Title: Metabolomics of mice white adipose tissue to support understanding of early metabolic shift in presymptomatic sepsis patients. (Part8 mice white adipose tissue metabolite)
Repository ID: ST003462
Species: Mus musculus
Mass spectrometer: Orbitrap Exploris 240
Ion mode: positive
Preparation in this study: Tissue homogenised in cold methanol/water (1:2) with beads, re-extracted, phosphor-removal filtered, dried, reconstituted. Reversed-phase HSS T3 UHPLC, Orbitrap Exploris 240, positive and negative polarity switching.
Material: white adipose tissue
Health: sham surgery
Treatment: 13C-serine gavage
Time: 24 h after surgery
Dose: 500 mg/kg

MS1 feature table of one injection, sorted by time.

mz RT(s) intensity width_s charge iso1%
732.922 439 2.9e5 4 - -
771.393 439 2.7e5 8 - -
809.872 439 2.5e5 7 - -
640.395 439 2.3e5 5 - -
84.960 443 1.9e5 4 - -
201.148 443 5.8e5 3 - -
85.065 443 4.0e5 3 - -
341.244 443 3.7e5 3 - -
874.934 443 2.2e5 4 - -
165.127 444 5.4e5 3 - -
113.096 444 5.0e5 3 - -
334.178 445 4.8e5 3 - -
119.085 445 4.7e5 3 - -
766.989 445 2.9e5 5 - -
796.645 445 2.6e5 5 - -
123.080 445 2.5e5 3 - -
767.136 447 4.7e5 3 - -
222.112 447 1.6e5 4 - -
219.138 447 3.3e5 4 - -
219.047 449 4.5e5 3 - -
255.157 449 5.2e5 3 - -
167.107 450 4.5e5 5 - -
304.175 451 2.3e5 5 - -
293.196 452 5.3e5 4 - -
100.076 452 2.4e5 4 - -
169.086 452 1.8e5 5 - -
88.021 453 4.4e5 3 - -
211.133 453 1.9e5 22 - -
249.112 453 3.4e5 3 - -
141.000 454 4.0e5 3 - -
151.112 455 4.7e5 4 - -
215.164 455 2.2e5 12 - -
179.143 456 2.9e5 12 - -
167.091 456 2.0e5 19 - -
74.060 456 1.8e5 16 - -
239.164 456 1.8e5 9 - -
99.044 457 5.5e5 5 - -
238.179 457 4.1e5 6 - -
217.143 457 3.4e5 5 - -
185.117 457 3.4e5 16 - -
